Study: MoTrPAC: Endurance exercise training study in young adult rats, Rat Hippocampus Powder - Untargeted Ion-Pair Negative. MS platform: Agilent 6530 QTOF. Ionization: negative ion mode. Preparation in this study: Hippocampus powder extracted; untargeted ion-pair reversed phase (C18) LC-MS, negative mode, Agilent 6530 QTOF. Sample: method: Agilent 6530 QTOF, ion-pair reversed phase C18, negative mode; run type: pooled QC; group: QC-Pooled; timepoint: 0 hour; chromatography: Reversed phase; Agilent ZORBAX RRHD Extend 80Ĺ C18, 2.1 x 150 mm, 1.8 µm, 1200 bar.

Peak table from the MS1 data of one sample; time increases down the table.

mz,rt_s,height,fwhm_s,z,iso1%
1085.001,878,1.1e3,8,-,-
141.015,878,1.0e3,13,-,-
557.419,879,4.2e3,7,1,25
731.614,879,1.9e3,12,-,-
1160.929,879,1.8e3,9,-,-
932.453,879,1.6e3,10,-,-
901.042,879,1.6e3,5,-,-
1154.017,879,1.5e3,15,-,-
1128.011,879,1.4e3,7,-,-
557.170,879,1.4e3,11,-,-
1108.017,879,1.3e3,17,-,-
1192.017,879,1.2e3,9,-,-
374.158,879,1.2e3,9,-,-
811.588,879,1.1e3,14,-,-
776.495,879,1.0e3,5,-,-
906.002,880,4.0e3,13,-,-
815.269,880,3.8e3,9,1,41
730.295,880,3.7e3,9,1,51
990.977,880,3.1e3,11,-,-
199.168,880,3.0e3,4,-,-
900.246,880,2.9e3,9,-,-
353.196,880,2.9e3,4,-,-
475.170,880,2.5e3,9,-,-
489.362,880,2.5e3,22,-,-
586.324,880,2.3e3,18,-,-
824.544,880,2.0e3,6,1,67
880.434,880,1.9e3,9,-,-
1140.021,880,1.5e3,10,-,-
527.316,880,1.2e3,11,-,-
554.447,880,1.2e3,9,-,-
475.330,880,1.2e3,18,-,-
563.117,880,1.2e3,6,-,-
822.024,880,1.2e3,8,1,71
986.228,880,1.2e3,7,-,-
1072.024,880,1.2e3,17,-,-
607.370,880,1.1e3,8,-,-
970.008,880,1.0e3,10,-,-
734.404,881,3.2e3,4,1,54
1155.171,881,2.1e3,6,-,-
822.601,881,2.0e3,8,-,-
1160.018,881,1.4e3,15,-,-
1114.002,881,1.3e3,7,-,-
727.630,881,1.3e3,16,1,61
924.396,881,1.2e3,6,-,-
1016.010,881,1.1e3,15,-,-
931.450,882,3.0e3,8,-,-
728.258,882,2.8e3,5,-,-
494.326,882,2.8e3,12,-,-
397.224,882,2.6e3,5,-,-
1123.388,882,2.2e3,8,1,53
727.581,882,1.7e3,12,1,67
1150.023,882,1.5e3,9,-,-
390.307,882,1.5e3,15,-,-
668.621,882,1.3e3,13,-,-
471.998,882,1.1e3,15,-,-
132.922,882,1.0e3,9,-,-
546.272,882,1.0e3,14,-,-
953.434,883,4.5e3,10,1,66
1038.416,883,3.6e3,9,1,45
725.281,883,1.4e3,7,-,-
813.237,883,1.3e3,9,-,-
1068.011,883,1.1e3,9,-,-
783.291,884,4.0e3,6,1,36
914.068,884,3.8e3,5,-,-
1129.147,884,3.3e3,7,1,40
572.311,884,2.9e3,10,1,57
441.251,884,2.1e3,6,-,-
1190.036,884,1.2e3,8,-,-
143.990,884,1.0e3,13,-,-
1044.169,885,4.3e3,7,-,-
786.263,885,4.0e3,7,1,31
823.607,885,1.9e3,21,-,-
554.296,885,1.7e3,23,-,-
529.294,885,1.7e3,7,-,-
1185.065,885,1.4e3,6,-,-
468.283,885,1.3e3,10,-,-
787.600,885,1.3e3,11,-,-
528.472,885,1.2e3,5,-,-
1135.677,885,1.1e3,5,-,-
1066.008,885,1.0e3,11,-,-
809.597,886,4.8e3,10,-,-
1188.559,886,4.0e3,5,1,80
1050.598,886,3.6e3,7,1,53
845.178,886,3.5e3,6,1,36
389.308,886,3.5e3,10,-,-
494.331,886,3.0e3,10,-,-
930.150,886,2.7e3,10,1,23
470.262,886,2.6e3,9,-,-
1094.627,886,2.2e3,8,1,71
672.252,886,1.6e3,8,-,-
1181.498,886,1.4e3,4,-,-
940.003,886,1.2e3,11,-,-
1138.533,886,1.1e3,5,-,-
1138.656,886,1.1e3,6,-,-
542.301,886,1.1e3,11,-,-
874.498,887,4.9e3,6,1,56
522.300,887,4.7e3,9,1,28
1006.574,887,4.5e3,7,1,64
393.259,887,4.4e3,7,-,-
1003.598,887,4.1e3,6,1,49
654.299,887,4.1e3,8,1,29
253.216,887,3.0e3,8,-,-
1047.625,887,2.2e3,8,1,63
955.977,887,2.2e3,12,-,-
725.223,887,2.1e3,4,-,-
1015.133,887,1.9e3,6,-,-
497.312,887,1.8e3,10,-,-
894.453,887,1.8e3,4,1,67
945.474,887,1.5e3,6,1,89
672.246,887,1.5e3,8,-,-
1091.654,887,1.3e3,4,-,-
894.941,887,1.2e3,5,-,-
541.309,887,1.2e3,6,-,-
677.235,887,1.1e3,7,-,-
456.332,887,1.0e3,5,-,-
783.470,888,4.5e3,8,1,45
570.325,888,3.5e3,19,1,41
830.472,888,3.3e3,5,-,-
739.445,888,2.8e3,7,1,65
1040.027,888,2.7e3,19,-,-
963.600,888,2.5e3,6,-,-
492.164,888,2.0e3,6,-,-
637.272,888,2.0e3,10,-,-
881.455,888,2.0e3,8,-,-
982.018,888,1.9e3,10,-,-
785.492,888,1.7e3,5,-,-
1033.991,888,1.7e3,7,-,-
967.457,888,1.7e3,9,1,81
916.437,888,1.7e3,5,-,-
1010.608,888,1.5e3,5,-,-
727.590,888,1.5e3,24,-,-
491.319,888,1.4e3,10,-,-
1054.629,888,1.2e3,6,-,-
701.225,888,1.2e3,9,-,-
882.613,888,1.2e3,18,1,85
754.254,888,1.1e3,5,-,-
983.989,889,4.8e3,19,-,-
875.552,889,4.8e3,7,1,40
410.234,889,4.0e3,6,-,-
779.208,889,3.7e3,6,1,43
730.618,889,3.6e3,10,-,-
616.251,889,3.5e3,9,-,-
557.424,889,3.4e3,8,-,-
864.186,889,3.4e3,6,-,-
878.529,889,3.3e3,6,1,42
922.558,889,3.0e3,7,1,70
872.449,889,2.9e3,6,-,-
966.581,889,2.8e3,7,1,33
688.281,889,2.4e3,6,-,-
822.608,889,2.0e3,10,-,-
714.294,889,1.9e3,6,-,-
669.295,889,1.7e3,7,-,-
695.418,889,1.7e3,5,-,-
786.447,889,1.6e3,8,-,-
613.273,889,1.6e3,10,-,-
1126.016,889,1.2e3,7,-,-
655.251,889,1.0e3,10,-,-
691.259,890,1.9e3,10,-,-
557.382,891,4.9e3,5,1,28
694.232,891,4.9e3,6,-,-
507.272,891,4.6e3,5,1,37
552.329,891,4.6e3,8,-,-
496.311,891,4.4e3,10,-,-
850.467,891,4.2e3,6,-,-
920.023,891,2.3e3,7,-,-
667.618,891,2.1e3,17,-,-
583.283,891,1.5e3,8,-,-
554.003,891,1.1e3,9,-,-
811.598,891,1.0e3,9,-,-
494.296,893,3.6e3,36,1,46
581.278,894,4.5e3,7,-,-
591.349,894,3.9e3,6,-,-
411.135,894,3.2e3,6,-,-
651.328,894,2.8e3,6,1,38
919.957,894,2.0e3,6,-,-
554.260,894,1.9e3,7,-,-
822.551,894,1.7e3,7,-,-
558.253,894,1.6e3,7,-,-
741.751,894,1.3e3,7,-,-
467.277,894,1.2e3,6,-,-
1033.916,894,1.2e3,7,-,-
872.388,895,3.9e3,7,-,-
864.124,895,3.6e3,7,-,-
949.095,895,3.3e3,7,1,29
892.451,895,2.9e3,10,1,57
1071.465,895,2.8e3,6,-,-
1034.066,895,2.6e3,7,-,-
957.358,895,2.5e3,6,-,-
1042.328,895,2.3e3,6,-,-
994.276,895,2.1e3,7,-,-
303.210,895,1.7e3,5,-,-
773.204,895,1.4e3,7,-,-
666.048,895,1.1e3,7,-,-
552.234,896,5.0e3,5,1,36
714.245,896,4.7e3,7,1,27
1049.485,896,4.5e3,7,1,48
1091.532,896,3.3e3,5,1,65
688.234,896,3.1e3,7,1,37
711.271,896,2.3e3,7,-,-
708.297,896,2.3e3,7,-,-
